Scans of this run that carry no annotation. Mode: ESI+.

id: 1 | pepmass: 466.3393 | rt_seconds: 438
|ProductMz|RA %|
|-----|-----|
|83.0852|6|
|84.0788|7|
|85.0845|7|
|134.0895|6|
|153.0515|7|
|154.8570|10|
|155.0150|5|
|184.0731|18|
|198.0546|6|
|205.0953|7|
|223.0374|10|
|239.1522|6|
|240.1382|7|
|294.3146|100|
|295.3216|29|
|296.3303|13|
|312.3354|38|
|329.1006|8|
|339.2699|7|
|345.9090|6|
|347.2945|6|
|391.1856|7|
|400.0363|6|
|423.3004|7|
|448.3221|25|
|448.4073|10|
|458.2969|7|
|464.3108|8|

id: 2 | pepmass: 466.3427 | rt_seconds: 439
|ProductMz|RA %|
|-----|-----|
|81.0742|20|
|82.9464|14|
|89.0592|18|
|128.1527|17|
|133.0861|15|
|146.0556|19|
|155.0142|29|
|180.0741|14|
|190.0647|18|
|198.0508|21|
|211.1422|20|
|239.1438|14|
|249.2570|15|
|268.2523|19|
|294.3155|100|
|295.3187|32|
|311.1589|19|
|312.3306|48|
|313.2688|29|
|322.3216|15|
|330.9357|22|
|352.1842|14|
|392.2907|33|
|396.0489|17|
|414.7614|19|
|423.2895|48|
|448.3210|73|
|464.2767|41|

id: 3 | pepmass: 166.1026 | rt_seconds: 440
|ProductMz|RA %|
|-----|-----|
|83.0697|6|
|84.0461|11|
|84.9593|5|
|101.0337|7|
|108.0460|7|
|120.9764|7|
|124.0865|100|
|125.0838|15|
|143.9981|6|

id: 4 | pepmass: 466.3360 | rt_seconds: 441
|ProductMz|RA %|
|-----|-----|
|80.9435|3|
|86.1054|4|
|127.0203|3|
|142.0304|9|
|143.0804|5|
|145.0486|3|
|221.1148|5|
|235.1631|4|
|249.9454|3|
|253.1784|4|
|292.3136|6|
|294.2278|3|
|294.3161|63|
|295.3162|18|
|310.2653|4|
|312.3276|17|
|325.2268|4|
|337.1657|4|
|380.3752|4|
|392.2956|4|
|419.2659|4|
|421.3470|3|
|423.2996|6|
|425.2804|3|
|447.6665|5|
|448.3101|9|
|464.3020|6|
|466.3296|100|

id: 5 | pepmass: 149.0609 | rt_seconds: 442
|ProductMz|RA %|
|-----|-----|
|95.0482|5|
|105.0079|5|
|105.0361|17|
|124.9637|4|
|129.0515|3|
|132.0539|8|
|149.0604|100|

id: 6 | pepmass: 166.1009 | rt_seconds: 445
|ProductMz|RA %|
|-----|-----|
|124.0869|79|
|125.0742|7|
|147.0871|6|
|149.0629|5|
|166.0980|100|

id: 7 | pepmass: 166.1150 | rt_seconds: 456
|ProductMz|RA %|
|-----|-----|
|84.0456|8|
|114.9477|12|
|124.0494|5|
|124.0868|100|
|125.0715|9|
|125.0874|19|
|148.0943|10|
|150.0696|5|

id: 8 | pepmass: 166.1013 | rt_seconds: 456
|ProductMz|RA %|
|-----|-----|
|83.0618|4|
|84.0435|7|
|84.9622|6|
|108.0056|3|
|123.0910|4|
|124.0869|75|
|125.0725|6|
|125.0850|6|
|138.1029|4|
|144.0744|4|
|148.0907|12|
|149.0328|4|
|166.0991|100|

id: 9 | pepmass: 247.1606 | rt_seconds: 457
|ProductMz|RA %|
|-----|-----|
|95.0588|6|
|98.0604|5|
|124.0856|100|
|125.0886|5|
|147.0682|7|
|148.0898|14|
|149.1028|5|
|189.1129|4|
|230.1124|7|

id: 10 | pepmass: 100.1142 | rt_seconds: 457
|ProductMz|RA %|
|-----|-----|
|83.0862|100|
|84.0909|23|
|97.0116|47|
|100.1140|86|

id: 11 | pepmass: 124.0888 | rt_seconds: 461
|ProductMz|RA %|
|-----|-----|
|83.0638|3|
|124.0872|100|

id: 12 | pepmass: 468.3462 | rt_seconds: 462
|ProductMz|RA %|
|-----|-----|
|85.1010|6|
|98.9856|7|
|111.1148|7|
|120.0833|7|
|139.9501|6|
|155.0086|9|
|169.0338|8|
|237.1483|11|
|249.1439|7|
|294.3189|92|
|295.3274|7|
|296.3192|7|
|311.8389|7|
|312.3245|25|
|313.3350|7|
|314.3287|6|
|337.1119|6|
|353.0780|7|
|354.1641|6|
|379.0188|6|
|385.1644|6|
|392.2930|9|
|395.3405|9|
|425.3083|6|
|433.1829|7|
|448.3250|19|
|466.3314|100|
|468.3400|8|

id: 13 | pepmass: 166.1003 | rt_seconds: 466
|ProductMz|RA %|
|-----|-----|
|84.0462|5|
|107.0623|12|
|123.0779|5|
|124.0868|98|
|125.0898|11|
|125.1594|3|
|131.0768|5|
|146.9544|3|
|148.0889|11|
|150.0611|4|
|166.0968|100|

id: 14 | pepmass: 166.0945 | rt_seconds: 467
|ProductMz|RA %|
|-----|-----|
|83.0558|3|
|107.0608|5|
|111.0891|3|
|120.0802|4|
|124.0244|4|
|124.0475|3|
|124.0875|59|
|125.0733|7|
|138.0950|2|
|141.0655|2|
|148.0860|10|
|149.0781|7|
|149.1337|3|
|150.0675|3|
|166.0975|100|

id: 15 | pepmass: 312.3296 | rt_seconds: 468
|ProductMz|RA %|
|-----|-----|
|95.0089|7|
|105.0337|3|
|149.0571|59|
|167.0476|4|
|168.0472|9|
|171.0711|4|
|224.1327|5|
|240.1505|5|
|242.9750|6|
|247.2480|9|
|248.8855|4|
|249.9620|6|
|253.2508|7|
|256.2636|26|
|257.2625|7|
|268.1141|6|
|270.2840|22|
|271.2827|12|
|272.1492|7|
|275.1966|8|
|286.0300|6|
|310.3110|10|
|312.3272|100|

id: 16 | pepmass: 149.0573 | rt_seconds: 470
|ProductMz|RA %|
|-----|-----|
|105.0338|27|
|124.9648|7|
|149.0589|100|

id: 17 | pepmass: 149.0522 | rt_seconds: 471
|ProductMz|RA %|
|-----|-----|
|84.0565|24|
|105.0067|25|
|105.0314|100|
|123.9669|23|

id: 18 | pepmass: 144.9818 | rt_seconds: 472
|ProductMz|RA %|
|-----|-----|
|85.0412|6|
|90.9350|5|
|104.0449|5|
|105.0413|5|
|121.9665|100|
|123.9658|11|
|144.9793|19|

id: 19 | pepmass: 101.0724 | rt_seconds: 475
|ProductMz|RA %|
|-----|-----|
|89.0039|5|
|98.0107|12|
|101.0717|100|

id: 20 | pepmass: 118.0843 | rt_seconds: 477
|ProductMz|RA %|
|-----|-----|
|76.9331|6|
|94.9433|8|
|118.0859|100|

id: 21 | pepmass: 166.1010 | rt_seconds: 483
|ProductMz|RA %|
|-----|-----|
|107.0612|4|
|108.0013|4|
|109.0793|4|
|120.0802|4|
|123.0919|3|
|124.0868|86|
|125.0728|6|
|125.0875|12|
|126.0665|3|
|127.0867|4|
|147.0559|4|
|150.0678|4|
|166.0977|100|

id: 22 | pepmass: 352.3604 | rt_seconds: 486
|ProductMz|RA %|
|-----|-----|
|75.0268|4|
|88.1135|8|
|95.0870|3|
|97.1015|5|
|100.0744|3|
|137.1345|3|
|147.0927|3|
|148.0851|3|
|158.9635|3|
|166.0805|3|
|184.1766|3|
|184.2065|3|
|191.0143|3|
|198.1853|6|
|210.8904|3|
|212.2067|6|
|213.2070|4|
|226.2021|3|
|245.2382|3|
|248.2470|3|
|268.2672|5|
|275.2579|3|
|299.0483|3|
|313.2934|3|
|314.9182|3|
|331.1755|3|
|331.3062|4|
|352.3611|100|

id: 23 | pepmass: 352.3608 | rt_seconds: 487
|ProductMz|RA %|
|-----|-----|
|88.1102|13|
|89.0633|5|
|90.9766|5|
|97.1006|6|
|99.0644|8|
|124.0914|7|
|131.0908|6|
|145.1140|9|
|151.1504|4|
|212.1844|8|
|217.9903|4|
|230.1411|6|
|248.2494|4|
|249.1544|4|
|264.2686|6|
|284.7983|4|
|313.2947|6|
|315.1556|10|
|315.1913|5|
|331.2983|12|
|334.2103|9|
|335.1152|6|
|343.2894|8|
|350.1610|5|
|350.1866|5|
|352.3585|100|

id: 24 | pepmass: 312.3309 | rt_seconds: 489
|ProductMz|RA %|
|-----|-----|
|113.1030|6|
|143.1535|6|
|145.0341|5|
|149.0581|100|
|168.0366|5|
|170.0065|7|
|183.1585|6|
|184.8869|14|
|209.9006|7|
|214.0989|7|
|237.1091|5|
|242.8490|10|
|244.8464|5|
|246.9587|7|
|265.9786|5|
|266.0297|5|
|270.1284|6|
|270.2787|10|
|271.2474|5|
|271.2850|4|
|292.9780|5|
|296.1274|7|
|312.3268|88|

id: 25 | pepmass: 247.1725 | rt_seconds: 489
|ProductMz|RA %|
|-----|-----|
|118.9685|6|
|124.0549|6|
|124.0878|100|
|125.0894|10|
|153.9846|6|
|165.1098|4|
|189.1159|7|
|193.0911|4|
|206.1431|10|
|207.1268|5|
|230.1401|4|

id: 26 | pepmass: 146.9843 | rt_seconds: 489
|ProductMz|RA %|
|-----|-----|
|104.0457|5|
|107.0660|14|
|122.9313|13|
|123.9427|15|
|123.9645|100|
|124.9628|7|
|130.0235|12|

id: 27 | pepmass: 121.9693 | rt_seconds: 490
|ProductMz|RA %|
|-----|-----|
|95.0613|7|
|116.9753|5|
|119.0093|10|
|121.9671|100|

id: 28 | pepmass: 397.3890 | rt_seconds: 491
|ProductMz|RA %|
|-----|-----|
|79.0527|49|
|111.0865|46|
|124.0871|44|
|131.0618|47|
|133.0970|56|
|135.1198|41|
|149.1344|37|
|151.1465|100|
|161.1300|75|
|184.8950|39|
|189.1363|42|
|217.1986|39|
|231.0596|41|
|258.2404|59|
|269.1386|41|
|273.2591|78|
|283.8999|61|
|287.2813|70|
|288.2986|41|
|293.1750|39|
|337.1688|39|
|339.1136|51|
|356.1057|42|
|357.0202|51|
|367.9963|41|
|373.9096|59|
|395.2023|39|
|395.2431|76|

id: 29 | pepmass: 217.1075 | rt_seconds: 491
|ProductMz|RA %|
|-----|-----|
|80.9489|15|
|90.9782|7|
|137.0901|6|
|174.0715|17|
|175.0990|8|
|178.1205|5|
|215.0334|7|
|217.1091|100|

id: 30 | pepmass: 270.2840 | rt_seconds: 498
|ProductMz|RA %|
|-----|-----|
|132.9897|58|
|139.1159|33|
|147.0902|40|
|149.0745|33|
|159.0960|67|
|184.8840|44|
|189.1590|50|
|202.9996|100|
|227.9284|42|
|228.1060|33|
|229.0871|46|
|230.1334|88|
|231.0395|42|
|232.0075|33|
|233.1861|35|
|236.1711|60|
|254.9406|77|

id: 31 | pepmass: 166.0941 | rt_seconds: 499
|ProductMz|RA %|
|-----|-----|
|81.0458|6|
|83.0656|6|
|84.0432|2|
|121.0047|3|
|124.0638|4|
|124.0874|100|
|125.0772|9|
|126.0631|3|
|148.0906|12|
|149.0874|3|
|162.0132|2|

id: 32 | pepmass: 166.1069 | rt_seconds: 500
|ProductMz|RA %|
|-----|-----|
|82.0257|3|
|83.0617|3|
|84.0458|4|
|107.0675|4|
|120.0774|2|
|124.0886|100|
|125.0724|5|
|126.1563|2|
|148.0891|9|
|149.0906|5|

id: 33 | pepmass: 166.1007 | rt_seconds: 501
|ProductMz|RA %|
|-----|-----|
|80.9501|6|
|81.0454|4|
|83.0620|7|
|108.0676|3|
|124.0887|75|
|125.0711|9|
|125.0828|8|
|148.0870|3|
|149.0880|3|
|150.0700|6|
|163.0834|2|
|166.0977|100|

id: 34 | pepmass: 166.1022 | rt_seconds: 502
|ProductMz|RA %|
|-----|-----|
|81.0461|2|
|82.0681|4|
|83.0580|4|
|107.0614|6|
|122.0826|3|
|123.0533|2|
|124.0301|2|
|124.0886|100|
|125.0876|8|
|148.0846|2|
|151.0943|2|
|166.1000|91|

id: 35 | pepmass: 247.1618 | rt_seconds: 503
|ProductMz|RA %|
|-----|-----|
|124.0659|4|
|124.0887|100|
|125.0898|10|
|149.0684|4|
|165.1088|2|
|165.1341|4|
|174.0444|2|
|187.0987|3|
|189.1125|7|
|190.1216|6|
|206.1418|12|
|215.1263|2|
|228.1138|3|

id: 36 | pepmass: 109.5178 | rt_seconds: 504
|ProductMz|RA %|
|-----|-----|
|88.0042|78|
|106.0172|100|
|107.0132|58|

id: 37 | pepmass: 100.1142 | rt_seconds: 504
|ProductMz|RA %|
|-----|-----|
|82.0692|8|
|83.0863|41|
|88.0066|8|
|97.0107|28|
|100.1132|100|

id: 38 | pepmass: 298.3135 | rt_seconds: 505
|ProductMz|RA %|
|-----|-----|
|90.9698|5|
|104.0082|6|
|146.9148|8|
|148.0019|7|
|160.9113|10|
|184.8623|5|
|184.8941|28|
|185.8926|4|
|195.0198|7|
|195.0893|4|
|196.0883|5|
|216.1011|6|
|230.9379|5|
|238.0102|6|
|251.9073|4|
|252.8660|8|
|253.8906|8|
|257.1576|4|
|275.2624|7|
|293.9082|5|
|295.6820|5|
|295.9281|6|
|296.3561|6|
|298.3161|100|

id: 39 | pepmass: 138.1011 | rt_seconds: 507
|ProductMz|RA %|
|-----|-----|
|84.0470|8|
|96.0832|6|
|98.0735|6|
|116.9720|5|
|119.0625|5|
|121.0701|8|
|138.1034|100|

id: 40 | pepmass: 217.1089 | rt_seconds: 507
|ProductMz|RA %|
|-----|-----|
|80.9492|7|
|107.0598|6|
|125.0726|8|
|135.0674|5|
|142.0462|6|
|161.0763|4|
|174.9515|4|
|175.0945|6|
|189.1175|6|
|203.1118|7|
|217.1057|100|

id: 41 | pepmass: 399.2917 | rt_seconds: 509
|ProductMz|RA %|
|-----|-----|
|87.9705|60|
|105.0672|80|
|125.1309|60|
|131.0704|45|
|175.1168|55|
|177.0155|67|
|181.0968|100|
|184.8889|92|
|188.1198|62|
|191.0166|58|
|213.1103|60|
|226.9523|47|
|249.9250|58|
|253.1014|60|
|256.9530|62|
|259.0907|58|
|268.0354|58|
|284.8611|83|
|285.8087|88|
|303.8137|72|
|329.2377|50|
|332.8651|47|
|337.1034|55|
|338.1055|62|
|339.1614|50|
|354.0703|75|
|397.1870|50|
|397.3752|55|

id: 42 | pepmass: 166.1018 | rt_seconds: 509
|ProductMz|RA %|
|-----|-----|
|81.0393|3|
|83.0619|6|
|107.0555|2|
|120.0830|2|
|120.9949|3|
|123.0896|3|
|124.0870|100|
|124.1414|2|
|125.0703|9|
|125.0878|11|
|148.0851|7|
|149.0638|3|
|149.0841|4|
|151.0078|2|

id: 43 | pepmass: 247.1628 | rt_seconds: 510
|ProductMz|RA %|
|-----|-----|
|80.9472|2|
|116.0637|3|
|124.0871|100|
|125.0916|13|
|165.1152|11|
|166.1187|4|
|189.1041|6|
|190.0964|3|
|191.0965|3|
|206.1355|3|
|206.9832|3|
|226.1268|3|
|247.1590|7|

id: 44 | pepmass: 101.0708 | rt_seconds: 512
|ProductMz|RA %|
|-----|-----|
|83.0880|12|
|101.0705|100|

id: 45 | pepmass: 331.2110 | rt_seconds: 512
|ProductMz|RA %|
|-----|-----|
|124.0844|13|
|149.0593|100|
|150.0616|11|
|162.9065|4|
|165.0914|4|
|188.0938|7|
|195.9664|5|
|199.1017|5|
|207.1230|21|
|208.1210|7|
|209.1917|6|
|223.8628|4|
|226.1017|6|
|231.0732|6|
|240.2730|4|
|275.9217|5|
|284.8087|4|
|289.1172|4|
|308.9045|7|
|309.8388|8|
|329.1211|4|
|329.1593|22|

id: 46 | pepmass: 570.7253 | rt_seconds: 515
|ProductMz|RA %|
|-----|-----|
|81.0313|100|
|87.0428|62|
|137.1329|43|
|149.0611|50|
|157.1240|47|
|200.9365|60|
|209.9924|58|
|212.0460|65|
|214.1388|47|
|215.1466|88|
|226.9532|53|
|233.1709|48|
|243.8430|47|
|253.8772|50|
|274.2023|77|
|291.1940|48|
|300.2892|92|
|317.8694|60|
|371.2247|43|
|429.2488|55|
|537.6284|75|
|549.5739|52|
|568.3964|55|
|568.5737|60|

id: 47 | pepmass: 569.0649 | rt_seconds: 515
|ProductMz|RA %|
|-----|-----|
|137.0589|54|
|175.0905|51|
|175.1312|78|
|184.8869|40|
|185.8909|44|
|186.1218|46|
|201.0979|54|
|208.9351|41|
|209.0809|56|
|213.1438|44|
|215.1483|43|
|226.9597|46|
|230.9771|51|
|255.9375|44|
|282.2745|63|
|298.9710|43|
|304.9907|67|
|306.2176|70|
|310.2788|70|
|310.3146|70|
|316.1322|54|
|387.8219|51|
|390.2771|70|
|485.2096|51|
|563.3876|59|
|566.3597|44|
|566.5643|100|
|567.4089|46|

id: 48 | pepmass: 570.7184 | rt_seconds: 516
|ProductMz|RA %|
|-----|-----|
|81.0309|17|
|85.0665|8|
|100.0858|7|
|117.0916|16|
|137.1094|11|
|175.1321|10|
|186.1193|17|
|195.9678|8|
|226.9545|14|
|233.8873|10|
|244.1721|15|
|247.8325|9|
|248.1612|8|
|273.1850|8|
|291.2177|17|
|332.3198|10|
|337.1127|26|
|345.2346|8|
|368.9643|10|
|438.7999|9|
|529.0259|8|
|550.2219|10|
|567.3616|13|
|568.3542|18|
|568.4067|23|
|568.4680|14|
|568.5663|10|
|570.7230|100|

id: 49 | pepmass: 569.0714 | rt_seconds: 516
|ProductMz|RA %|
|-----|-----|
|81.0295|55|
|86.0715|36|
|90.9771|65|
|117.0896|41|
|125.0992|36|
|157.1044|38|
|158.9635|50|
|184.8890|59|
|186.1217|100|
|190.0504|38|
|226.9477|82|
|243.9332|42|
|248.1601|52|
|282.2809|70|
|284.1184|36|
|287.2027|48|
|299.3057|41|
|300.2912|62|
|305.1234|36|
|310.3209|38|
|320.8335|38|
|328.3306|36|
|331.2022|45|
|364.0091|41|
|425.7524|38|
|437.2239|42|
|457.9091|47|
|528.9371|41|

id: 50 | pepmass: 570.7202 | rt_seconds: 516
|ProductMz|RA %|
|-----|-----|
|81.0318|9|
|99.0786|6|
|117.0904|38|
|186.1357|5|
|191.0194|5|
|215.1380|5|
|244.1264|5|
|244.1715|7|
|247.8322|5|
|263.9564|6|
|273.1876|5|
|281.2448|6|
|291.2132|7|
|300.2853|8|
|302.7290|8|
|305.8758|6|
|336.9235|6|
|337.1085|9|
|389.2497|10|
|409.8860|5|
|414.7643|5|
|429.2566|6|
|545.3525|5|
|568.5728|10|
|570.7189|100|

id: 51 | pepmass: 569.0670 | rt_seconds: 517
|ProductMz|RA %|
|-----|-----|
|117.0899|46|
|154.9708|30|
|158.9626|32|
|186.1235|100|
|215.1507|31|
|216.9295|50|
|223.1440|31|
|226.9537|45|
|267.1897|51|
|291.2294|28|
|298.8974|31|
|312.2161|29|
|333.2000|36|
|337.0924|30|
|362.9320|61|
|429.7887|52|
|430.9142|33|
|434.7643|31|
|447.3039|28|
|498.9380|27|
|505.3405|29|
|516.3405|30|
|553.4426|36|
|566.6346|25|
|566.9859|28|
|567.3169|28|
|567.3604|27|

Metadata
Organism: Homo sapiens
Instrument: impact
Study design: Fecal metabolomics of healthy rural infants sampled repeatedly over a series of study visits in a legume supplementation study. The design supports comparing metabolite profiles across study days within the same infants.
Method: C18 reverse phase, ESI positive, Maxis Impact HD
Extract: ethanol-water (9:1)
Time: day 6
Material: feces
Clinical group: healthy
Dataset: Malawi Legume Study
Keywords: Stool, metabolomics
MassIVE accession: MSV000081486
